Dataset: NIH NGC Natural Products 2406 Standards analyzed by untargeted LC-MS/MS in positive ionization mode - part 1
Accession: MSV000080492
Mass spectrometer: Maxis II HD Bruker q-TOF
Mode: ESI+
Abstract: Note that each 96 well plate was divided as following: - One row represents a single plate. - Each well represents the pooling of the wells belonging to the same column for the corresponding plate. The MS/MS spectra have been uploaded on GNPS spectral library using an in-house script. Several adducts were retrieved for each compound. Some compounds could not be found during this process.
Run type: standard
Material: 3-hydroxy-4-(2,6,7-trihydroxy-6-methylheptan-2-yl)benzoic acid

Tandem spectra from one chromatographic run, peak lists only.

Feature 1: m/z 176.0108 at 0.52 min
mz,intensity
76.9981,4
86.0047,36
86.9950,6
95.0096,100
95.9971,7
97.0021,9
104.0155,33
104.0810,4
105.0104,4
106.9992,7
110.1394,5
116.0065,26
117.0045,5
125.0167,8
136.9585,5
137.1756,5
146.0104,9

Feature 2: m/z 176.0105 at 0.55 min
mz,intensity
76.9994,4
77.9897,13
78.9934,5
81.9984,9
85.9892,7
86.0051,20
86.9877,5
94.8687,3
95.0096,100
95.0854,4
96.0085,25
104.0156,46
106.9946,4
109.9867,4
116.0051,19
118.9906,5
125.0130,5
136.9592,4
146.0127,6

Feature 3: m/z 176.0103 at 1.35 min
mz,intensity
86.0030,31
94.9920,18
95.0098,100
95.0923,9
95.9982,16
97.0036,17
99.0953,17
104.0147,51
105.0118,19
107.0014,14
108.0082,15
109.0242,15
116.0040,50
126.0091,11

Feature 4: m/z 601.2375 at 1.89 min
mz,intensity
79.0207,38
141.0709,6
189.0919,19
201.0905,4
219.1008,100
220.1043,9
237.1107,4

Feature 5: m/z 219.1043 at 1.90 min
mz,intensity
91.0360,14
105.0273,12
105.0449,15
115.0537,62
120.9430,10
128.0604,38
129.0679,37
131.0863,29
133.0519,14
136.0133,10
139.0447,13
141.0710,70
143.0483,12
145.0642,24
146.0704,9
147.0718,11
155.0591,11
157.0648,14
158.0745,23
159.0793,13
161.0570,12
161.0966,10
163.0735,8
168.0526,15
170.0733,13
173.0540,9
173.0723,12
174.0710,31
186.0699,9
187.0725,13
188.0865,23
189.0939,100
201.0918,50
202.0198,12
202.0661,11
203.0719,46

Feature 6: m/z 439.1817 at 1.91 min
mz,intensity
79.0210,100
80.0250,4
86.0585,6
102.0190,6
116.0546,7
129.0732,4
131.0844,7
144.0562,5
147.0875,5
157.0646,15
158.0671,14
159.0829,9
161.0981,5
172.1054,6
174.0065,9
174.0626,4
176.1412,5
187.0769,5
188.1218,4
189.0927,37
195.0415,7
201.0879,16
202.0812,7
207.1117,4
217.1643,6
219.1010,100
220.1042,4
223.1096,8
249.1058,6
347.8325,5
392.1914,7
415.2302,5

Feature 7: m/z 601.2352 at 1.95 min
mz,intensity
79.0210,56
103.0975,13
132.0810,10
158.0744,8
158.1186,11
159.0551,11
159.0830,25
160.0850,6
170.1176,8
175.0704,14
190.0989,12
204.1109,7
216.1270,9
219.1016,100
234.7836,5
277.2020,6
311.1390,24
314.0644,5
328.1721,9
335.1208,6
342.1702,13
387.2791,6
388.1150,15
515.0957,5
566.1667,10
571.6653,23
584.2010,7

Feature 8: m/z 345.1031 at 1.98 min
mz,intensity
79.0219,17
163.0381,8
171.0433,11
181.0515,5
189.0547,100
190.0575,18
217.0458,4
235.0588,20

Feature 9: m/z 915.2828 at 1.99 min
mz,intensity
189.0525,4
203.0526,9
257.0414,31
258.0438,7
289.0681,33
290.0716,7
469.1324,100
470.1324,17

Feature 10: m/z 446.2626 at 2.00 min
mz,intensity
87.0432,6
103.0389,18
133.0869,5
161.0582,3
163.0397,6
171.0406,10
177.1110,6
181.0509,9
189.0544,100
190.0598,3
207.0672,4
217.0485,5
235.0601,28
429.2323,4

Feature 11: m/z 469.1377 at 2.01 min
mz,intensity
83.0479,3
87.0448,7
100.0747,5
103.0397,19
111.0449,3
116.1157,4
146.0875,8
166.1229,5
169.0643,4
179.0873,4
189.0667,6
189.0880,6
191.0709,4
191.9635,3
201.0176,10
201.0501,5
203.0503,23
203.1404,4
210.0895,4
219.0934,8
220.1069,6
257.0411,100
258.0487,6
261.0901,7
275.0648,8
289.0677,62
294.1933,7
300.3146,9
319.1387,4
326.1713,4
391.1088,6
469.1333,63

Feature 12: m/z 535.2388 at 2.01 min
mz,intensity
123.0450,1
137.0576,1
151.0380,1
161.0638,1
167.0717,5
175.0802,1
190.0696,1
235.0618,1
433.2029,1
477.2285,12
478.2349,4
479.2370,1
479.4874,1
535.2349,100

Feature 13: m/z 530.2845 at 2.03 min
mz,intensity
83.0483,15
84.0812,6
87.0448,24
89.0596,42
99.0443,23
103.0393,30
103.0783,6
110.0372,6
111.0432,9
121.0521,5
133.0878,28
139.0412,6
147.0734,7
147.1033,5
155.0691,7
160.0611,6
175.0997,14
208.0751,8
217.1080,7
241.1164,9
253.1098,5
275.1093,21
283.1804,6
301.1273,15
317.1691,6
319.1384,41
335.1739,7
349.1861,9
350.1881,6
363.1665,14
408.1952,9
411.2384,9
454.2639,5
495.2419,9
513.2528,100
514.2640,10

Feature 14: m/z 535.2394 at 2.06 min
mz,intensity
92.0492,1
94.0267,1
105.0706,1
107.0536,3
115.0528,1
125.0555,1
129.0667,1
137.0607,8
138.0680,2
145.0297,3
145.0988,1
147.0798,1
153.1279,1
162.0641,2
163.1088,1
167.0647,3
167.0852,2
175.0704,3
177.0656,1
211.0592,1
222.1089,2
225.0911,1
230.0861,2
233.0837,1
236.1069,1
261.0962,1
263.1135,2
306.6738,2
348.0860,1
373.0970,1
414.1096,1
415.1129,1
477.2276,18
478.2446,4
482.2802,1
535.2341,100

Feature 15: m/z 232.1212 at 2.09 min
mz,intensity
94.0425,2
160.0472,2
175.0506,7
190.0723,32
201.0619,6
202.0727,10
216.0877,67
217.0930,17
232.1194,100

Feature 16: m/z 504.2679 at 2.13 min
mz,intensity
84.0438,10
96.0445,11
99.0832,7
103.0392,30
105.0341,8
106.0622,10
111.0425,10
120.0787,12
127.0388,9
135.0412,9
139.0373,9
149.1324,9
163.0373,100
163.1489,8
181.0481,36
182.0495,8
191.0879,10
206.0791,9
207.0972,7
211.1073,8
218.1028,9
223.0842,10
229.1663,15
241.0463,19
260.0926,14
279.1389,12
293.0356,11
297.0997,8
307.1600,8
341.1658,10
343.0755,30
352.1479,8
363.0791,10
369.0180,10
488.1997,6

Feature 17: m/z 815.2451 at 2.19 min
mz,intensity
163.0352,6
189.0549,100
190.0580,14
199.0461,5
211.0600,7
217.0476,25
218.0551,5
222.0834,3
249.0753,60
250.0787,19
373.0919,23

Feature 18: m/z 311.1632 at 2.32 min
mz,intensity
81.0453,3
95.0486,5
99.0437,4
99.0812,5
107.0600,4
109.0765,7
110.0822,6
122.0612,4
139.0872,6
233.1285,7
265.1550,100
266.1609,37
311.1592,82

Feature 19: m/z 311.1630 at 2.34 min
mz,intensity
79.0566,3
81.0459,5
83.0644,4
99.0812,6
109.0757,4
110.0564,4
110.0820,5
122.0627,4
125.0699,4
134.0817,5
152.0694,5
183.1018,3
233.0758,3
233.1305,10
234.1340,4
265.1548,100
266.1606,36
311.1595,52

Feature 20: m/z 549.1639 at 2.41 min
mz,intensity
119.0476,5
133.0282,71
134.0324,4
137.0584,12
149.0588,12
163.0385,96
164.0419,5
165.0543,78
166.0602,10
168.0431,6
178.0271,4
183.0647,35
184.0692,4
193.0487,100
194.0510,9
225.0750,78
226.0781,4
387.1080,71
388.1100,11

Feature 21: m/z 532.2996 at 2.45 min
mz,intensity
103.0390,4
117.0545,100
118.0602,5
161.0799,22
281.1212,3
381.2048,3
516.2756,5
532.2953,24

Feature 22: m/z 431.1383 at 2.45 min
mz,intensity
91.0534,3
97.0667,11
105.0681,4
119.0871,3
129.0739,4
130.0863,4
142.0322,3
142.0735,3
145.0503,3
156.0979,6
159.0839,4
163.0584,3
165.0553,4
189.0827,4
205.0989,4
211.0749,4
213.0949,12
226.0619,17
239.0620,4
239.1323,3
256.0902,3
260.1630,3
269.0002,6
269.0798,100
270.0879,8
311.1530,6
353.0521,3
368.1686,3
370.2901,5
413.2059,4
415.0820,4

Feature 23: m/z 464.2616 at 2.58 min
mz,intensity
107.0798,3
119.0849,5
121.0640,7
126.0236,6
135.0797,4
147.0805,61
148.0827,4
151.0689,4
161.0975,10
173.1319,4
175.1088,6
185.0987,26
186.0990,6
193.0766,4
217.1585,33
218.1606,3
236.1480,5
245.0848,12
305.2014,5
343.1855,10
402.2555,100
403.2616,23
420.2557,4
446.2513,19

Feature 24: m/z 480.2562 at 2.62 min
mz,intensity
141.0107,5
142.0193,43
143.0249,4
186.0685,31
201.0928,56
202.0900,6
245.0828,100
246.0825,7
462.2404,29
463.2477,4

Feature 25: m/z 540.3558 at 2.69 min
mz,intensity
101.0639,3
105.0695,4
107.0837,3
109.0255,3
120.0552,3
121.1004,4
131.0871,3
144.1023,6
156.0817,3
159.0819,3
160.0826,4
169.1032,3
180.0690,3
189.0581,3
216.1437,4
217.0472,3
218.1433,5
234.1371,8
236.1495,59
237.1477,10
241.1935,3
297.2019,3
327.0499,3
328.1607,4
331.2079,9
336.1736,3
351.2215,3
414.2336,3
437.3069,3
486.3262,3
496.3633,4
504.3334,33
505.3324,17
522.2111,3
522.3424,23
540.3563,100

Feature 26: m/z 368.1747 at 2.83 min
mz,intensity
151.0754,2
161.0594,2
167.0562,1
173.0589,3
174.0623,1
176.0763,2
188.0820,3
189.0897,11
190.0936,2
230.1030,2
240.0830,2
266.1018,1
267.0763,1
268.0810,7
282.0962,4
282.1313,2
283.1072,2
296.0790,1
306.1005,1
310.0938,6
310.1302,6
311.1036,9
312.1116,2
322.0927,1
322.1310,2
323.0960,2
324.1125,4
325.1165,4
326.1237,13
336.1506,4
337.1493,1
338.1254,18
339.1278,3
352.1396,7
353.1476,6
368.1717,100

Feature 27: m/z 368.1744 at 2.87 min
mz,intensity
81.0613,14
83.0114,9
91.0554,12
93.0701,11
95.0882,10
115.0300,10
125.0670,16
144.0485,8
147.0813,9
151.0781,11
155.0911,9
165.0693,12
171.0008,10
173.0570,9
188.0771,15
189.0938,27
210.1790,8
227.1347,9
237.1547,9
255.0612,9
285.1116,8
290.2224,9
308.0807,13
310.0862,11
310.1104,14
311.0977,20
322.0965,10
323.0841,8
324.0942,12
325.1210,10
326.1343,8
336.1515,8
338.1302,19
339.1066,8
352.1477,14
368.1696,100

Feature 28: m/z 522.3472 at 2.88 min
mz,intensity
79.0498,13
83.0850,9
84.0817,11
93.0717,8
99.0638,10
105.0454,9
105.0708,11
126.0273,8
127.0309,21
131.0856,11
134.0578,8
135.0792,10
135.1170,8
145.0463,13
158.0812,7
160.0940,8
182.1109,10
202.1467,9
218.1357,14
230.1129,8
236.1118,9
236.1439,52
237.1469,13
259.0703,8
262.1328,8
291.1549,8
308.2553,9
331.2040,10
332.1757,9
397.0926,7
449.1815,7
459.0815,12
471.2816,9
476.4032,10
480.3348,28
504.3297,100

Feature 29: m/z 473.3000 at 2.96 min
mz,intensity
83.0818,15
84.0420,29
86.0974,17
87.0511,38
98.0223,12
115.0512,18
121.1048,12
124.9993,12
126.0779,12
130.0135,14
132.0755,15
136.0373,48
140.0710,12
144.0674,100
147.0754,16
153.0625,33
161.0909,95
162.0836,22
168.0679,13
181.1577,28
185.0625,15
192.0095,13
198.1855,72
199.0700,18
213.0626,12
213.0914,49
219.9633,12
235.1709,13
240.0744,18
268.1915,15
307.1783,16
411.2484,15
426.3098,14
430.2630,17
439.2463,19
456.3347,14

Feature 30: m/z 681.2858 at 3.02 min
mz,intensity
130.0645,19
157.0456,3
157.0754,63
158.0797,3
173.0724,10
202.0973,7
217.1654,3
241.0882,5
257.0968,3
304.1454,34
305.1458,4
320.1431,7
330.1278,7
332.1396,100
333.1414,16
334.1473,7
348.1340,36
349.1369,13
681.2784,5

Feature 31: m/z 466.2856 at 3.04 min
mz,intensity
79.0220,12
81.0706,21
105.0338,6
105.0678,17
107.0475,8
119.0611,7
119.0842,10
121.0631,43
122.0685,8
128.0598,17
133.0653,8
135.0824,21
140.1005,5
147.0795,68
149.0707,5
151.0741,63
159.1112,7
160.0891,8
161.0972,24
217.1590,80
218.1755,9
224.0752,6
229.0926,6
230.0985,20
235.1710,8
236.1708,5
244.1203,20
244.1695,6
247.0905,9
378.0048,7
412.2249,6
448.1818,7
448.2728,38
457.2991,8
457.7332,7
466.2796,100

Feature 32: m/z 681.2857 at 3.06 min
mz,intensity
75.0430,3
110.0341,4
111.0540,5
120.0802,6
130.0358,4
130.0676,13
133.0766,4
157.0761,70
158.0865,6
173.0962,3
185.0750,9
186.0644,4
187.1107,3
188.0711,3
191.0714,4
203.0829,3
212.0859,3
215.0856,5
232.9957,3
238.0880,4
241.0901,7
241.2034,4
245.1033,3
304.1420,44
304.7946,4
305.1536,8
314.1240,5
330.1276,11
332.1385,100
333.1122,3
333.1460,26
348.1365,42
349.1261,5
368.1271,3
518.2975,4
663.4080,6

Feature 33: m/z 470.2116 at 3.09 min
mz,intensity
130.0650,59
131.0688,5
220.0752,5
235.0987,6
250.0884,23
251.0937,16
266.1171,100
267.1223,17
299.1713,5
470.2112,5

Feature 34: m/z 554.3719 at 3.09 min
mz,intensity
147.1166,3
236.1490,45
237.1514,4
331.1998,7
486.3168,7
504.3309,100
505.3365,27
522.3414,13
536.3635,4

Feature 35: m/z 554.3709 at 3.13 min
mz,intensity
95.0876,4
109.0982,3
115.0469,4
117.0791,3
119.0852,3
129.0684,4
131.0877,5
159.0780,8
198.1864,6
227.1376,4
234.1319,4
236.1490,46
237.1479,4
263.2399,4
313.2084,3
324.1542,5
331.2015,7
486.3179,3
504.3304,100
505.2806,4
505.3340,27
522.3386,24
523.3478,7
536.3558,3

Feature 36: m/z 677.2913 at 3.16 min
mz,intensity
120.0803,6
130.0648,12
144.0805,6
157.0759,88
158.0798,7
171.0912,25
172.0968,4
241.0841,4
255.1012,3
304.1440,59
305.1489,9
318.1588,24
330.1183,5
332.1392,100
333.1423,23
346.1544,67
347.1552,10
677.2861,65

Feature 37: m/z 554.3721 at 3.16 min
mz,intensity
119.0866,3
147.1189,4
159.0789,4
226.1497,4
236.0897,4
236.1038,3
236.1491,44
237.1525,5
331.2070,5
355.2852,3
486.3103,4
504.3301,100
505.3342,21
522.3431,28
523.3409,4

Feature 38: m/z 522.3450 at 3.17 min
mz,intensity
81.0705,8
101.0641,6
105.0684,7
107.0917,7
121.1008,8
131.0895,11
133.1030,7
144.1131,7
145.1006,6
147.0793,12
157.0972,6
164.7951,8
178.0210,8
187.0993,8
211.0956,11
211.1222,7
217.1605,10
231.0674,9
236.1482,62
237.1490,6
254.1610,7
272.1942,7
288.1729,7
301.2216,7
331.2058,8
354.1885,7
371.1969,6
412.2789,7
445.2739,9
463.0668,7
477.2569,6
483.6989,7
504.2614,8
504.3344,100
505.3315,27
522.3462,26

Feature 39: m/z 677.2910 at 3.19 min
mz,intensity
130.0644,11
132.0662,3
157.0761,100
158.0792,10
171.0911,24
172.0954,5
185.0718,3
241.0817,5
304.1446,57
305.1483,11
318.1588,18
319.1647,4
330.1274,5
332.1383,86
333.1422,13
346.1545,41
347.1641,9
677.2838,45

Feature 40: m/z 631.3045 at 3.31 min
mz,intensity
79.0564,9
105.0493,11
107.0862,8
109.1000,18
121.1014,15
130.0634,37
132.0785,9
133.0689,7
148.0822,9
157.0748,100
158.0781,33
159.1164,9
170.9509,8
171.1149,7
173.1060,11
189.1132,8
199.1473,12
232.1111,7
241.2131,8
270.0972,8
270.1548,73
271.1674,16
298.1515,96
299.1579,23
304.1439,39
305.1328,10
322.2367,10
332.1387,90
333.1424,25
336.1630,9
351.2585,7
383.9838,7
397.3411,8
467.2781,8
550.3390,11
613.4003,7
